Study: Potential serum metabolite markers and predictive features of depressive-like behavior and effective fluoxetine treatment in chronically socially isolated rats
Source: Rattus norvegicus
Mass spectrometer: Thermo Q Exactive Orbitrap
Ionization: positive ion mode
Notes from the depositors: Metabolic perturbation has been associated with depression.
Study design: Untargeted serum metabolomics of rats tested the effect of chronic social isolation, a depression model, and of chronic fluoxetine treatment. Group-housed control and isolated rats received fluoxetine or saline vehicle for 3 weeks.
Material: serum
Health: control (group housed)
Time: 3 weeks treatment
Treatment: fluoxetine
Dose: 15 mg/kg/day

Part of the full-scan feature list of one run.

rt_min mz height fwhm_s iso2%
19.38 170.0961 1.9e4 229 -
19.38 148.9350 1.8e4 89 -
19.43 270.9771 2.5e4 36 -
19.49 118.0861 1.5e6 109 -
19.49 239.1021 1.0e6 849 -
19.49 130.1588 9.3e5 169 -
19.49 123.0551 8.3e5 136 -
19.49 224.0833 7.5e5 515 33
19.49 207.0568 3.9e5 842 -
19.49 195.1225 3.8e5 834 -
19.49 114.0912 3.6e5 73 -
19.49 125.0151 3.3e5 272 29
19.49 141.1132 3.2e5 23 -
19.49 124.0887 2.7e5 518 -
19.49 90.9765 2.6e5 428 -
19.49 146.1649 2.3e5 289 -
19.49 70.0651 1.6e5 109 -
19.49 226.9510 1.4e5 169 -
19.49 100.1119 1.0e5 608 -
19.49 252.1257 8.7e4 13 -
19.49 228.2318 6.0e4 146 -
19.49 251.1851 5.5e4 339 -
19.49 155.0812 2.9e4 176 -
19.49 134.0709 2.9e4 166 -
19.49 165.0099 2.6e4 26 -
19.49 101.0610 2.6e4 96 -
19.49 192.1016 2.5e4 99 -
19.49 189.0462 2.4e4 335 -
19.49 294.9381 2.2e4 43 -
19.49 362.9254 2.0e4 142 -
19.49 121.9742 1.9e4 93 -
19.49 140.0105 1.8e4 126 -
19.49 286.2369 1.8e4 23 -
19.54 130.0861 4.3e5 162 -
19.54 124.0756 5.7e4 528 -
19.54 250.1771 5.4e4 40 -
19.54 180.0864 4.2e4 33 -
19.54 218.1859 2.7e4 13 -
19.54 98.0963 2.3e4 275 -
19.60 101.0789 2.3e5 63 -
19.60 131.1290 1.5e5 13 -
19.60 160.1806 1.1e5 242 -
19.60 83.0686 7.2e4 36 -
19.60 83.0518 5.3e4 33 -
19.60 100.0796 2.5e4 30 -
19.60 148.9932 2.1e4 33 -
19.65 126.0912 4.2e4 53 -
19.71 217.0331 4.7e4 17 -
19.71 161.1282 4.0e4 17 -
19.71 112.0826 3.5e4 13 -
19.76 88.0756 1.3e6 20 -
19.76 64.0159 8.7e5 335 -
19.76 105.0422 8.3e5 329 -
19.76 84.0573 4.4e5 192 -
19.76 215.0349 1.2e5 13 -
19.76 113.0838 8.5e4 17 -
19.76 136.0868 4.0e4 17 -
19.76 300.2010 1.9e4 73 -
19.82 83.0804 4.7e4 33 -
19.82 332.9473 2.3e4 106 -
19.82 242.1023 2.1e4 196 -
19.82 163.1326 2.0e4 149 -
19.87 103.1228 2.2e5 13 -
19.93 167.0040 2.3e4 13 -
19.98 123.0908 2.2e4 30 -
20.04 159.1489 7.9e4 17 -
20.04 143.9965 4.4e4 40 -
20.04 123.0488 3.6e4 40 -
20.04 143.0106 3.0e4 40 -
20.04 242.9248 1.9e4 106 -
20.09 88.0755 1.4e6 50 -
20.09 90.0912 7.9e5 873 -
20.09 222.0546 2.5e5 40 -
20.09 180.0441 1.9e5 30 -
20.09 193.9734 1.7e5 50 -
20.09 296.9700 1.3e5 26 -
20.09 69.0448 1.3e5 509 -
20.09 213.0178 1.0e5 40 -
20.09 212.1488 8.4e4 598 -
20.09 89.0708 8.0e4 562 -
20.09 185.0233 7.7e4 43 -
20.09 167.0052 6.1e4 33 -
20.09 255.9434 5.7e4 26 -
20.09 167.0068 4.9e4 36 -
20.09 212.0318 4.1e4 33 -
20.09 326.9301 3.4e4 30 -
20.09 195.0874 2.6e4 265 -
20.09 227.0445 2.5e4 50 -
20.09 122.0599 2.4e4 442 -
20.09 370.9562 2.3e4 43 -
20.09 139.1227 2.2e4 146 -
20.09 157.1333 2.1e4 26 -
20.09 184.1442 1.8e4 149 -
20.09 103.0582 1.8e4 318 -
20.15 139.0177 1.5e6 40 -
20.15 144.9819 1.1e6 56 -
20.15 125.9857 6.7e5 30 -
20.15 74.0600 5.2e5 50 -
20.15 122.5469 2.8e5 40 -
20.15 141.1132 2.7e5 26 -
